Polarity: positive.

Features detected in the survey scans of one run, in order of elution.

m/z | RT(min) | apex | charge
139.021 | 3.51 | 1.1e1 | -
612.166 | 3.53 | 1.6e1 | -
158.010 | 3.53 | 1.4e1 | -
259.107 | 3.55 | 1.4e1 | -
154.999 | 3.55 | 1.1e1 | -
171.990 | 3.57 | 1.1e1 | -
743.202 | 3.57 | 1.0e1 | -
169.982 | 3.59 | 1.3e1 | -
377.187 | 3.59 | 1.1e1 | -
110.019 | 3.59 | 9.1e0 | -
327.201 | 3.61 | 1.9e1 | -
318.035 | 3.62 | 1.2e1 | -
579.130 | 3.63 | 3.8e1 | -
1214.213 | 3.63 | 1.8e1 | 1
115.964 | 3.65 | 1.6e1 | -
112.959 | 3.65 | 1.5e1 | -
102.092 | 3.67 | 1.0e1 | -
727.209 | 3.68 | 3.3e1 | -
449.106 | 3.68 | 2.2e1 | -
565.157 | 3.69 | 1.1e1 | -
359.225 | 3.70 | 1.0e1 | -
182.989 | 3.70 | 9.3e0 | -
147.048 | 3.71 | 2.6e1 | -
115.966 | 3.71 | 1.9e1 | -
147.044 | 3.72 | 2.4e1 | -
156.967 | 3.74 | 1.0e1 | -
236.940 | 3.75 | 1.1e1 | -
143.959 | 3.75 | 1.1e1 | -
159.969 | 3.75 | 1.1e1 | -
111.985 | 3.78 | 1.6e1 | -
115.969 | 3.78 | 1.0e1 | -
409.186 | 3.79 | 1.3e1 | -
681.077 | 3.81 | 4.6e1 | -
461.116 | 3.81 | 2.3e1 | -
601.097 | 3.81 | 1.3e1 | -
610.104 | 3.81 | 1.1e1 | -
182.988 | 3.81 | 1.1e1 | -
609.110 | 3.81 | 3.9e1 | -
1794.359 | 3.81 | 3.0e1 | -
293.119 | 3.81 | 2.9e1 | -
724.056 | 3.81 | 2.0e1 | -
732.032 | 3.81 | 1.4e1 | -
1199.266 | 3.81 | 1.2e1 | -
338.544 | 3.82 | 3.7e1 | 1
619.100 | 3.82 | 2.6e1 | -
924.625 | 3.82 | 2.6e1 | -
1797.385 | 3.82 | 2.0e1 | -
629.139 | 3.82 | 1.7e1 | -
339.543 | 3.83 | 1.6e1 | -
602.112 | 3.84 | 1.2e1 | -
169.981 | 3.85 | 1.1e1 | -
139.024 | 3.85 | 9.1e0 | -
407.159 | 3.86 | 1.6e1 | -
100.508 | 3.86 | 1.3e1 | -
110.018 | 3.86 | 1.2e1 | -
115.969 | 3.87 | 1.4e1 | -
186.958 | 3.88 | 2.8e1 | -
585.169 | 3.88 | 2.2e1 | -
189.126 | 3.88 | 1.3e1 | -
340.548 | 3.88 | 9.1e0 | -
339.050 | 3.89 | 9.1e0 | -
548.141 | 3.90 | 4.1e1 | -
599.596 | 3.90 | 2.0e1 | -
593.124 | 3.90 | 1.8e1 | -
156.966 | 3.90 | 1.1e1 | -
592.109 | 3.91 | 3.7e1 | -
1184.251 | 3.91 | 1.7e1 | -
529.145 | 3.91 | 1.0e1 | -
385.134 | 3.93 | 2.5e1 | -
609.156 | 3.95 | 4.0e1 | -
649.111 | 3.96 | 2.3e1 | -
156.969 | 3.96 | 1.1e1 | -
115.966 | 3.97 | 1.5e1 | -
102.095 | 3.97 | 9.1e0 | -
640.272 | 3.98 | 2.5e1 | -
787.206 | 3.98 | 1.4e1 | -
757.213 | 3.99 | 3.0e1 | 1
171.992 | 3.99 | 1.6e1 | -
291.175 | 4.01 | 3.1e1 | -
186.958 | 4.01 | 3.0e1 | -
341.146 | 4.02 | 9.1e0 | -
128.955 | 4.03 | 4.7e1 | -
337.058 | 4.03 | 4.4e1 | -
442.130 | 4.03 | 2.7e1 | -
191.147 | 4.03 | 2.4e1 | -
158.006 | 4.03 | 1.1e1 | -
337.049 | 4.03 | 4.1e1 | -
209.156 | 4.03 | 2.8e1 | -
159.966 | 4.03 | 1.5e1 | -
371.206 | 4.03 | 1.3e1 | -
128.952 | 4.04 | 4.4e1 | -
415.250 | 4.04 | 1.4e1 | -
112.018 | 4.04 | 9.4e0 | -
653.308 | 4.05 | 4.4e1 | -
654.302 | 4.05 | 1.6e1 | -
452.238 | 4.06 | 1.8e1 | -
666.095 | 4.07 | 2.5e1 | -
331.550 | 4.07 | 1.2e1 | -
1749.378 | 4.08 | 4.5e1 | -
1716.451 | 4.08 | 3.8e1 | -
667.087 | 4.08 | 3.6e1 | -
1187.240 | 4.08 | 2.8e1 | -
618.566 | 4.08 | 2.8e1 | -
1717.433 | 4.08 | 2.5e1 | -
901.141 | 4.08 | 2.2e1 | -
585.134 | 4.08 | 1.0e1 | -
445.118 | 4.08 | 4.2e1 | -
659.098 | 4.08 | 3.3e1 | -
330.552 | 4.09 | 3.4e1 | -
1520.285 | 4.10 | 2.7e1 | -
603.100 | 4.10 | 2.3e1 | -
925.203 | 4.11 | 3.8e1 | -
434.013 | 4.12 | 5.0e1 | -
361.053 | 4.12 | 3.7e1 | -
1069.119 | 4.12 | 3.5e1 | -
304.171 | 4.12 | 1.8e1 | -
169.980 | 4.13 | 1.1e1 | -
186.958 | 4.14 | 2.5e1 | -
843.097 | 4.14 | 9.1e0 | -
589.277 | 4.15 | 1.3e1 | -
112.959 | 4.15 | 1.0e1 | -
565.368 | 4.16 | 9.4e0 | -
773.189 | 4.17 | 1.9e1 | -
114.973 | 4.17 | 1.0e1 | -
303.145 | 4.18 | 4.7e1 | -
330.552 | 4.18 | 3.6e1 | -
310.037 | 4.18 | 2.7e1 | -
569.167 | 4.19 | 2.7e1 | -
445.109 | 4.19 | 2.5e1 | -
610.263 | 4.19 | 2.4e1 | -
139.024 | 4.19 | 1.0e1 | -
330.547 | 4.19 | 2.3e1 | -
659.100 | 4.19 | 1.7e1 | -
111.985 | 4.20 | 1.3e1 | -
665.264 | 4.20 | 1.1e1 | -
933.166 | 4.20 | 9.1e0 | -
181.050 | 4.22 | 3.1e1 | -
481.262 | 4.22 | 2.3e1 | -
110.018 | 4.22 | 1.8e1 | -
459.281 | 4.23 | 1.7e1 | -
612.174 | 4.24 | 1.3e1 | -
115.970 | 4.24 | 1.2e1 | -
757.210 | 4.24 | 1.2e1 | -
581.159 | 4.25 | 1.7e1 | -
158.004 | 4.25 | 1.6e1 | -
159.968 | 4.25 | 1.4e1 | -
331.173 | 4.27 | 1.4e1 | -
145.935 | 4.28 | 1.4e1 | -
341.136 | 4.29 | 1.0e1 | -
598.413 | 4.30 | 3.6e1 | -
186.960 | 4.30 | 3.2e1 | -
449.111 | 4.30 | 2.1e1 | -
646.084 | 4.30 | 1.5e1 | -
536.232 | 4.31 | 2.3e1 | -
325.046 | 4.31 | 2.2e1 | -
945.666 | 4.31 | 1.6e1 | -
694.086 | 4.32 | 1.4e1 | -
171.994 | 4.33 | 1.4e1 | -
577.155 | 4.35 | 2.0e1 | -
169.983 | 4.35 | 1.3e1 | -
100.509 | 4.36 | 9.2e0 | -
186.959 | 4.38 | 4.3e1 | -
741.207 | 4.40 | 3.6e1 | -
520.342 | 4.40 | 3.0e1 | -
111.986 | 4.40 | 1.7e1 | -
112.016 | 4.40 | 1.6e1 | -
566.158 | 4.41 | 4.7e1 | -
197.084 | 4.41 | 2.6e1 | -
593.159 | 4.41 | 1.7e1 | -
426.034 | 4.41 | 1.6e1 | -
756.185 | 4.41 | 4.0e1 | -
664.073 | 4.41 | 3.5e1 | -
773.205 | 4.42 | 1.7e1 | -
755.190 | 4.42 | 1.7e1 | -
623.135 | 4.43 | 3.7e1 | -
593.143 | 4.43 | 1.9e1 | -
373.244 | 4.43 | 1.7e1 | -
114.972 | 4.43 | 1.0e1 | -
819.208 | 4.44 | 5.0e1 | 1
841.123 | 4.44 | 5.0e1 | -
771.206 | 4.44 | 3.0e1 | -
676.097 | 4.44 | 1.0e1 | -
1467.316 | 4.44 | 9.1e0 | -
219.101 | 4.45 | 4.1e1 | -
340.049 | 4.45 | 2.2e1 | -
537.152 | 4.46 | 4.1e1 | 1
578.147 | 4.47 | 1.4e1 | -
112.956 | 4.48 | 1.1e1 | -
100.507 | 4.48 | 9.1e0 | -
579.167 | 4.49 | 3.7e1 | -
737.085 | 4.49 | 3.4e1 | -
611.163 | 4.49 | 2.4e1 | -
346.238 | 4.49 | 1.6e1 | -
737.736 | 4.49 | 9.1e0 | -
737.075 | 4.50 | 2.9e1 | -
580.187 | 4.50 | 1.6e1 | -
496.214 | 4.51 | 2.7e1 | -
154.995 | 4.51 | 1.9e1 | -
737.423 | 4.51 | 1.9e1 | -
186.960 | 4.52 | 3.4e1 | -
